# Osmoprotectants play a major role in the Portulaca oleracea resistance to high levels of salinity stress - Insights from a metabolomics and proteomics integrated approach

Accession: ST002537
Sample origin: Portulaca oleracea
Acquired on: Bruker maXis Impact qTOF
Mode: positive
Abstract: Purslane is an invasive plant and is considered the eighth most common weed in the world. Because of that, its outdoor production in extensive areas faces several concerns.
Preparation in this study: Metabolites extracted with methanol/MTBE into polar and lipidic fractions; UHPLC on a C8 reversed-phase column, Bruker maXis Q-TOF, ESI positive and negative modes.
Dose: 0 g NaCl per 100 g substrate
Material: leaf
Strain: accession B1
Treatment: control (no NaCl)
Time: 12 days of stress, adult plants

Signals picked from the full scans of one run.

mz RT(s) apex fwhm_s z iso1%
699.550 422 1.4e3 25 - -
345.136 423 1.1e3 88 - -
758.556 423 9.7e2 44 - -
681.163 423 9.6e2 22 - -
420.320 423 9.6e2 7 - -
558.251 423 9.3e2 14 - -
739.875 423 7.9e2 4 - -
899.750 423 1.1e3 82 - -
984.208 423 9.9e2 45 - -
955.188 423 9.4e2 10 - -
1013.231 423 8.2e2 12 - -
1052.778 424 1.7e3 11 - -
797.248 424 1.2e3 3 - -
693.496 424 8.0e2 7 - -
324.154 425 1.3e3 79 - -
739.205 425 8.9e2 38 3 105
524.866 425 8.1e2 4 - -
972.043 425 7.9e2 2 - -
867.623 425 7.8e2 2 - -
874.970 425 1.1e3 15 - -
913.665 425 9.1e2 4 - -
315.159 425 8.8e2 4 - -
904.832 425 8.4e2 5 - -
654.333 425 8.2e2 19 - -
1073.711 426 1.7e3 10 1 66
664.466 426 1.1e3 16 - -
341.306 426 8.0e2 11 - -
1053.784 427 1.5e3 10 - -
777.900 427 1.2e3 16 - -
433.333 427 9.1e2 10 - -
835.941 427 8.5e2 8 - -
299.256 427 8.8e2 5 - -
855.959 428 7.9e2 6 - -
955.693 428 7.8e2 7 - -
550.630 428 8.7e2 11 - -
836.609 429 8.9e2 4 - -
751.538 429 8.7e2 19 - -
874.638 429 8.4e2 7 1 77
954.688 430 1.0e3 22 - -
495.834 430 8.9e2 3 - -
878.820 430 1.2e3 27 - -
1029.752 430 1.1e3 18 - -
371.103 430 9.2e2 4 - -
983.708 430 9.1e2 14 - -
333.052 431 7.8e2 5 - -
913.667 431 8.6e2 6 - -
623.032 431 8.4e2 19 - -
681.495 432 1.0e3 10 - -
719.858 432 1.1e3 21 - -
431.244 432 9.9e2 17 - -
879.824 432 9.4e2 11 - -
894.654 432 9.0e2 7 - -
424.363 432 8.4e2 7 - -
461.365 433 1.1e3 37 - -
817.265 433 9.6e2 8 - -
1071.272 433 9.3e2 26 - -
797.247 433 9.2e2 3 - -
511.476 433 8.0e2 5 - -
1049.096 433 7.9e2 5 - -
933.349 434 8.2e2 5 - -
473.830 434 7.9e2 3 - -
315.158 434 1.2e3 19 - -
758.554 434 8.4e2 11 - -
933.013 435 9.3e2 22 - -
371.229 435 9.3e2 2 - -
781.062 435 9.0e2 15 - -
722.519 435 9.0e2 8 - -
718.779 435 8.9e2 12 - -
377.328 435 8.2e2 5 - -
299.260 435 8.0e2 9 - -
835.942 436 7.9e2 5 - -
372.320 436 1.7e3 37 - -
438.381 436 1.0e3 13 - -
797.583 437 1.2e3 71 - -
1012.727 437 8.3e2 4 - -
855.624 437 1.1e3 16 - -
522.599 437 9.5e2 22 - -
345.139 438 8.8e2 4 - -
635.454 438 7.8e2 4 - -
894.319 438 1.1e3 46 - -
777.900 438 8.6e2 9 - -
430.914 439 1.1e3 15 - -
914.000 439 8.7e2 12 - -
623.033 440 1.1e3 10 - -
558.250 440 9.4e2 16 - -
1013.229 440 9.3e2 15 - -
955.187 440 9.3e2 18 2 74
550.631 440 8.6e2 5 - -
835.945 441 1.0e3 15 - -
903.565 441 8.6e2 4 - -
512.416 441 8.3e2 3 - -
362.160 442 1.0e3 8 - -
739.540 442 9.9e2 23 - -
664.468 442 9.5e2 27 - -
913.669 442 8.7e2 6 - -
720.193 442 8.0e2 4 - -
468.391 442 8.0e2 6 - -
1041.746 442 8.1e2 4 - -
838.602 442 8.0e2 11 - -
406.331 443 9.3e2 8 - -
797.916 443 1.2e3 22 - -
308.195 443 8.4e2 36 - -
509.851 444 1.1e3 141 - -
325.202 444 9.7e2 17 - -
449.356 444 9.6e2 18 - -
297.879 445 1.1e3 14 - -
531.853 445 1.3e3 3 - -
378.902 445 1.1e3 35 - -
855.959 445 9.4e2 4 - -
354.285 446 1.0e3 33 - -
701.180 446 7.9e2 3 - -
428.427 446 9.8e2 11 - -
681.496 447 1.3e3 74 - -
306.895 447 1.2e3 34 - -
415.274 447 9.1e2 9 - -
495.834 447 8.9e2 41 - -
926.167 447 1.1e3 26 - -
297.243 448 1.1e3 49 - -
983.705 448 9.4e2 2 - -
299.260 448 9.0e2 31 - -
899.750 448 8.3e2 15 - -
954.686 448 1.1e3 12 - -
780.560 448 9.6e2 16 - -
722.518 448 8.2e2 7 - -
681.163 448 8.0e2 9 - -
878.710 449 1.2e3 13 - -
360.325 449 1.0e3 22 - -
925.666 449 1.0e3 16 - -
300.931 449 8.3e2 13 - -
604.837 449 8.2e2 7 - -
778.569 450 8.4e2 6 - -
550.631 450 8.3e2 7 - -
642.805 450 8.1e2 3 - -
531.854 450 7.9e2 8 - -
836.612 450 8.2e2 17 - -
700.845 451 1.3e3 19 - -
505.857 451 1.2e3 8 - -
879.023 451 1.2e3 10 2 103
913.669 451 1.1e3 3 - -
701.181 451 8.0e2 9 - -
897.147 451 9.3e2 13 - -
310.204 451 8.7e2 2 - -
330.177 451 7.8e2 7 - -
781.062 452 1.0e3 33 - -
397.406 453 1.8e3 13 - -
435.363 453 1.3e3 17 - -
415.435 453 1.1e3 11 - -
751.539 453 9.9e2 5 - -
739.874 453 9.8e2 19 - -
955.189 453 9.4e2 10 - -
879.823 453 8.0e2 3 - -
1013.230 453 7.9e2 9 - -
359.318 453 7.8e2 17 - -
720.529 454 9.5e2 10 - -
758.552 454 8.8e2 2 - -
338.388 454 1.4e3 12 - -
662.524 455 1.4e3 13 - -
430.913 456 1.1e3 18 - -
722.518 456 9.4e2 11 2 86
368.426 456 8.3e2 13 - -
797.245 456 7.9e2 6 - -
461.365 457 9.6e2 14 - -
661.815 457 8.8e2 9 - -
699.550 457 8.7e2 12 - -
468.392 457 8.4e2 10 - -
868.126 457 8.3e2 13 - -
913.999 457 1.0e3 6 - -
855.625 457 8.7e2 17 - -
777.902 458 8.9e2 4 - -
315.158 458 1.2e3 15 - -
646.549 458 1.1e3 11 - -
835.942 458 1.1e3 2 - -
817.264 458 9.0e2 3 - -
640.591 459 1.6e3 7 - -
431.243 459 8.4e2 3 - -
641.594 459 1.1e3 6 - -
397.273 460 1.0e3 77 - -
925.667 460 9.4e2 7 - -
406.332 460 8.6e2 6 - -
894.320 461 1.1e3 23 - -
838.603 461 9.2e2 31 2 96
378.902 461 9.1e2 18 - -
549.409 462 1.3e3 65 - -
1029.753 462 8.3e2 5 - -
341.307 463 1.3e3 12 - -
778.234 463 7.9e2 16 - -
522.598 463 7.9e2 7 - -
327.080 464 1.1e3 22 - -
571.390 464 8.2e2 18 - -
299.163 464 9.9e2 20 - -
377.328 465 1.1e3 12 - -
855.288 465 9.3e2 4 - -
345.135 465 1.1e3 17 - -
836.614 466 7.9e2 9 - -
615.537 466 1.2e3 14 - -
1012.730 466 8.9e2 20 - -
382.303 467 8.4e2 4 - -
654.336 467 8.2e2 11 - -
1071.273 467 7.8e2 3 2 87
780.562 467 9.2e2 9 - -
723.019 467 8.6e2 17 - -
438.380 468 1.0e3 36 - -
855.959 468 9.1e2 5 - -
797.249 468 8.5e2 3 - -
899.749 468 7.9e2 2 - -
844.683 469 1.1e3 18 - -
954.687 469 9.6e2 16 - -
926.168 469 9.1e2 16 - -
623.034 469 1.2e3 6 - -
354.287 469 1.2e3 13 - -
430.915 470 1.0e3 16 - -
497.458 470 7.8e2 4 - -
955.188 470 1.0e3 15 - -
751.539 471 8.7e2 11 - -
925.763 471 7.9e2 16 - -
971.711 471 7.8e2 3 - -
653.491 471 1.5e3 10 1 45
896.645 471 1.1e3 76 - -
300.897 472 1.3e3 43 - -
719.858 472 9.2e2 37 3 110
1053.746 472 7.8e2 12 - -
913.667 473 8.6e2 10 - -
642.803 473 8.5e2 13 - -
431.243 473 1.0e3 6 - -
468.391 473 9.0e2 10 - -
693.498 473 8.8e2 6 - -
492.884 473 8.4e2 6 - -
299.163 474 1.0e3 7 - -
331.924 474 9.8e2 5 - -
336.930 474 8.3e2 5 - -
300.931 474 8.0e2 9 - -
306.896 475 1.1e3 17 - -
875.306 475 9.4e2 4 - -
897.147 475 8.8e2 23 - -
739.541 475 8.6e2 4 - -
855.959 475 8.2e2 5 - -
664.469 475 8.4e2 11 - -
839.103 476 9.9e2 4 - -
336.930 476 8.3e2 5 - -
356.911 477 1.5e3 61 - -
780.561 477 8.7e2 3 - -
984.210 477 9.2e2 33 - -
700.511 478 9.7e2 10 - -
933.350 479 1.0e3 4 - -
549.408 479 9.6e2 5 - -
299.259 479 8.3e2 16 - -
495.834 479 8.0e2 6 - -
461.364 479 9.1e2 9 - -
722.519 480 1.0e3 27 - -
720.528 480 8.4e2 6 - -
817.264 480 7.8e2 22 - -
833.247 480 8.5e2 4 - -
522.600 480 8.0e2 4 - -
306.854 481 8.0e2 3 - -
810.083 481 8.9e2 3 - -
874.972 481 8.2e2 15 - -
803.579 482 1.1e3 10 - -
473.830 482 8.2e2 5 - -
926.168 482 9.2e2 16 - -
838.601 483 9.5e2 9 - -
758.555 483 1.1e3 20 - -
354.285 483 9.5e2 3 - -
642.806 483 8.6e2 5 - -
925.765 483 8.2e2 7 - -
367.114 483 7.8e2 9 - -
739.541 484 9.4e2 11 - -
828.652 484 1.2e3 13 - -
839.104 484 1.0e3 26 - -
913.667 484 7.9e2 8 - -
345.134 486 1.2e3 13 - -
1012.729 486 1.1e3 10 - -
681.166 486 8.5e2 9 - -
933.015 486 8.2e2 4 - -
430.914 486 1.1e3 43 - -
325.202 486 1.1e3 9 - -
308.196 486 1.0e3 18 - -
662.151 486 9.6e2 18 - -
623.034 486 9.0e2 6 - -
868.126 487 8.7e2 8 - -
769.671 487 9.8e2 14 - -
495.835 488 8.2e2 3 - -
925.665 488 8.2e2 16 1 76
569.434 488 1.2e3 4 - -
896.646 488 8.2e2 6 2 90
882.698 488 8.0e2 5 - -
486.308 489 8.3e2 4 - -
790.600 489 1.5e3 12 - -
461.365 489 9.7e2 8 - -
816.594 489 8.4e2 6 - -
354.284 490 9.4e2 7 - -
438.380 490 9.3e2 24 - -
781.063 490 9.0e2 6 - -
297.244 491 1.0e3 43 - -
773.623 491 9.2e2 9 - -
336.930 491 8.8e2 9 - -
568.430 491 1.2e3 23 - -
549.408 491 9.7e2 17 - -
1070.768 491 8.6e2 7 - -
791.600 492 9.5e2 6 - -
325.203 492 8.6e2 3 - -
954.688 492 8.4e2 31 - -
904.836 493 1.1e3 40 - -
299.163 493 8.8e2 6 - -
316.870 493 8.0e2 5 - -
768.668 494 1.6e3 14 - -
700.846 494 1.1e3 56 - -
788.587 494 9.8e2 12 - -
778.236 494 8.8e2 8 3 89
984.209 494 8.3e2 8 - -
867.623 494 1.1e3 76 - -
805.609 494 1.0e3 9 - -
306.895 494 1.0e3 12 - -
367.115 495 1.0e3 10 - -
378.902 495 9.3e2 35 - -
1012.726 495 8.7e2 3 - -
539.426 496 1.0e3 12 - -
300.931 496 9.0e2 6 - -
971.709 496 8.9e2 7 - -
662.151 496 8.7e2 3 - -
322.917 496 8.3e2 9 - -
297.880 496 8.2e2 4 - -
868.125 497 1.1e3 11 - -
894.319 497 9.9e2 10 - -
315.158 498 1.1e3 35 - -
874.972 498 9.8e2 15 - -
758.224 498 9.2e2 39 - -
780.560 498 8.3e2 13 - -
809.582 498 9.2e2 27 - -
984.215 498 9.0e2 4 - -
431.243 498 8.4e2 18 - -
797.248 499 8.4e2 7 - -
777.900 499 7.8e2 13 - -
345.137 500 1.1e3 12 - -
550.632 500 7.8e2 4 - -
461.365 501 9.9e2 20 - -
308.195 501 8.1e2 24 - -
983.710 501 8.0e2 9 1 82
797.583 502 1.2e3 45 - -
371.103 502 1.2e3 7 - -
495.835 502 8.7e2 15 - -
336.932 502 7.9e2 3 - -
433.335 503 9.8e2 10 - -
299.259 503 9.8e2 4 - -
875.308 503 7.9e2 4 - -
397.273 503 9.4e2 16 - -
325.201 503 8.3e2 8 - -
781.063 504 9.8e2 7 - -
310.203 504 8.6e2 3 - -
810.084 504 7.9e2 9 - -
855.624 505 8.4e2 4 - -
739.583 505 8.2e2 4 - -
817.268 505 7.9e2 3 - -
661.817 506 1.2e3 6 - -
324.154 506 8.5e2 11 - -
719.859 506 8.0e2 16 - -
489.809 507 1.7e3 14 - -
339.347 507 1.5e3 9 - -
297.880 507 1.0e3 6 - -
739.543 508 8.9e2 21 - -
486.310 508 8.5e2 5 - -
723.020 508 7.9e2 7 - -
684.206 510 8.6e2 8 - -
531.855 510 1.3e3 6 - -
925.767 510 9.5e2 35 - -
471.797 511 1.8e3 13 - -
351.401 511 1.8e3 7 - -
821.580 511 1.4e3 44 - -
325.202 511 1.1e3 10 - -
983.708 511 8.4e2 3 - -
433.404 511 1.8e3 4 1 47
297.879 511 8.7e2 3 - -
739.877 511 8.6e2 6 - -
327.010 512 1.8e3 21 - -
428.448 512 1.2e3 13 - -
315.159 512 1.1e3 9 - -
411.422 512 9.9e2 8 - -
299.260 512 9.2e2 11 - -
855.627 512 8.3e2 4 - -
858.702 513 9.5e2 6 - -
955.190 513 8.5e2 14 - -
867.625 513 1.3e3 6 - -
433.334 513 1.1e3 3 - -
913.669 513 8.5e2 21 - -
345.142 513 7.9e2 7 - -
700.513 514 8.8e2 6 - -
324.156 514 8.3e2 6 - -
797.251 514 9.9e2 6 - -
664.469 514 9.8e2 15 - -
550.631 514 8.4e2 13 - -
378.901 514 8.3e2 3 - -
816.931 515 1.2e3 70 - -
797.920 515 9.2e2 18 - -
720.532 515 8.2e2 3 - -
806.597 516 1.6e3 17 1 61
790.622 516 9.4e2 12 - -
371.230 517 8.8e2 7 - -
681.834 517 8.4e2 9 - -
751.541 518 9.0e2 10 - -
308.196 518 8.2e2 5 - -
359.318 518 8.0e2 9 - -
